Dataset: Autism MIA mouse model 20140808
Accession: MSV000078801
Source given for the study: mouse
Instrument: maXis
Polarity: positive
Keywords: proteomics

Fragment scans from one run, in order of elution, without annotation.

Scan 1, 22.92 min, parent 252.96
234.95[999]
216.94[872]
252.96[603]
236.95[542]
235.95[485]
198.93[476]
216.98[457]
236.93[330]
239.94[297]
120.99[278]
196.46[278]
213.93[259]
218.94[259]
236.02[259]
249.43[259]
227.45[254]
158.95[240]
197.98[240]
203.91[240]
217.92[236]
237.94[226]
240.43[226]
154.99[221]
159.08[221]
97.44[217]
210.91[217]
194.95[212]
195.54[212]
153.18[207]
207.09[207]
92.43[203]
132.28[203]
169.89[203]
221.43[203]
200.09[198]
222.89[198]

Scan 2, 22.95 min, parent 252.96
234.95[999]
216.94[302]
198.93[263]
252.96[255]
236.95[241]
253.17[154]
201.03[136]
194.44[134]
175.47[129]
249.94[121]
227.48[117]
140.06[115]
232.94[115]
233.18[113]
191.11[111]
196.46[111]
212.92[109]
233.44[109]
56.28[107]
233.67[107]
234.06[107]
237.94[107]
248.09[107]
169.98[103]
196.03[101]
230.40[101]
171.97[99]
213.93[99]
176.95[97]
196.40[97]
214.92[97]
148.94[95]
167.93[95]
194.90[95]
200.60[95]
231.43[95]

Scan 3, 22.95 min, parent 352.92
251.91[999]
322.89[717]
334.57[656]
270.99[636]
330.72[626]
332.98[605]
302.41[596]
334.68[555]
272.92[545]
257.10[535]
299.90[535]
320.90[535]
333.29[535]
337.19[525]
260.00[515]
330.89[504]
350.23[504]
277.13[494]
309.55[494]
287.90[464]
331.32[464]
284.92[444]
295.28[434]
142.22[424]
329.80[424]
334.30[424]
323.96[414]
251.28[404]
286.98[394]
326.99[394]
346.28[394]
317.93[383]
320.88[383]
182.90[373]
304.90[373]
288.70[363]

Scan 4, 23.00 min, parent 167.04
135.57[999]
167.03[723]
89.96[455]
144.51[455]
89.45[448]
107.97[441]
158.04[427]
125.97[407]
131.52[407]
134.98[407]
125.98[386]
115.04[379]
140.02[379]
144.58[379]
84.96[372]
124.07[365]
163.12[365]
133.57[358]
141.50[358]
164.48[358]
142.56[351]
149.04[351]
100.08[344]
128.96[344]
137.04[344]
106.05[338]
145.06[338]
136.07[331]
126.57[324]
97.98[303]
154.57[303]
90.90[282]
146.99[282]
110.97[276]
148.57[269]
137.02[262]

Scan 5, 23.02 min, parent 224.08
207.05[999]
184.97[951]
224.08[815]
200.10[755]
191.09[541]
172.96[392]
173.91[363]
166.96[357]
134.98[351]
166.93[333]
98.98[321]
101.95[321]
192.10[321]
92.06[315]
97.13[315]
180.07[309]
202.94[303]
209.01[303]
80.98[297]
151.05[297]
158.05[291]
200.60[291]
199.83[268]
207.14[268]
182.09[262]
191.21[262]
118.94[256]
169.89[256]
170.06[256]
181.90[256]
184.44[256]
82.00[250]
201.10[250]
202.61[250]
107.13[244]
208.06[244]

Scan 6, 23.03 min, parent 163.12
139.56[999]
128.05[705]
148.57[614]
110.04[555]
130.55[431]
133.98[362]
131.26[241]
131.06[225]
128.56[199]
135.01[196]
163.11[196]
124.97[193]
109.54[189]
89.22[186]
116.54[186]
119.04[186]
57.97[183]
106.96[183]
134.94[183]
111.04[176]
140.06[176]
140.97[176]
82.58[173]
100.53[173]
137.06[173]
97.52[170]
119.56[170]
159.02[170]
155.88[166]
119.54[160]
135.45[160]
137.55[160]
141.56[160]
142.98[160]
151.01[150]
125.93[144]

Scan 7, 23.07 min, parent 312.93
294.92[999]
276.90[450]
306.90[391]
312.93[391]
300.97[380]
264.92[374]
274.10[374]
311.12[362]
309.99[350]
200.11[339]
259.09[333]
299.92[333]
229.89[327]
277.91[327]
294.18[327]
294.40[327]
300.57[327]
185.09[292]
291.92[286]
313.15[286]
187.11[280]
224.42[280]
276.70[275]
246.96[269]
220.17[263]
252.09[263]
265.91[263]
277.07[263]
72.33[257]
144.93[257]
290.89[251]
169.00[245]
191.00[245]
258.89[245]
221.89[240]
294.47[234]

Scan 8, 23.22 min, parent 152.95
128.05[999]
140.57[314]
119.05[304]
152.95[304]
118.95[281]
149.06[266]
143.08[257]
98.47[252]
110.04[252]
119.54[252]
108.04[247]
106.53[243]
105.07[233]
112.04[228]
130.55[228]
139.56[228]
129.55[219]
81.04[214]
137.03[209]
106.04[205]
108.02[205]
104.55[200]
134.94[200]
153.13[195]
95.08[190]
112.96[190]
153.02[185]
101.03[176]
140.06[176]
129.04[171]
55.41[166]
131.91[166]
137.37[133]
90.06[119]
109.98[86]
139.68[81]

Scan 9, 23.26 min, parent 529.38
529.39[999]
363.17[661]
220.11[513]
124.08[446]
271.92[425]
452.83[398]
156.14[378]
195.61[371]
283.25[371]
298.92[371]
434.07[358]
422.42[344]
359.07[338]
396.86[338]
498.98[338]
139.11[331]
432.91[331]
511.04[331]
133.09[317]
457.81[297]
140.14[283]
362.95[283]
368.87[283]
383.88[283]
389.33[283]
470.84[283]
477.84[283]
453.13[270]
482.40[270]
345.37[263]
447.15[263]
451.34[257]
390.17[236]
167.56[230]
364.94[230]
383.29[230]

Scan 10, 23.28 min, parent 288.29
288.29[999]
265.07[538]
217.03[447]
234.04[447]
238.92[439]
283.09[424]
206.04[416]
170.07[401]
269.94[401]
158.94[394]
252.63[394]
153.00[386]
249.86[379]
229.04[371]
229.07[371]
288.25[363]
257.08[356]
216.66[348]
244.94[348]
246.94[348]
275.12[348]
88.17[340]
247.07[340]
130.89[318]
270.45[318]
278.69[318]
199.00[310]
222.91[310]
194.92[303]
247.52[295]
219.07[288]
226.92[288]
267.08[288]
269.00[288]
282.92[280]
181.99[272]

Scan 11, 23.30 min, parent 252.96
234.95[999]
198.93[397]
216.94[307]
252.95[272]
123.37[207]
248.94[184]
191.09[181]
221.93[178]
186.93[172]
199.09[172]
200.10[169]
93.54[166]
225.00[166]
239.95[166]
212.07[164]
226.44[164]
164.98[158]
165.14[158]
134.95[155]
158.11[155]
159.23[155]
243.02[155]
222.19[152]
247.44[152]
250.94[152]
206.02[149]
64.36[146]
193.04[146]
212.96[146]
217.95[146]
229.93[146]
134.06[143]
165.90[143]
218.93[143]
240.44[143]
162.44[140]

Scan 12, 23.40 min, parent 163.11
139.56[999]
130.55[941]
148.57[801]
140.06[794]
121.55[787]
137.05[597]
128.05[443]
119.05[421]
94.03[242]
154.96[238]
134.98[234]
110.04[231]
139.53[227]
101.04[220]
119.02[216]
98.02[209]
107.47[209]
139.43[209]
121.06[205]
141.55[201]
139.20[198]
97.51[187]
125.47[187]
139.18[187]
73.63[183]
115.97[179]
127.10[179]
133.98[179]
163.11[179]
134.48[176]
142.06[172]
150.98[168]
151.57[168]
101.95[165]
124.98[165]
149.06[165]
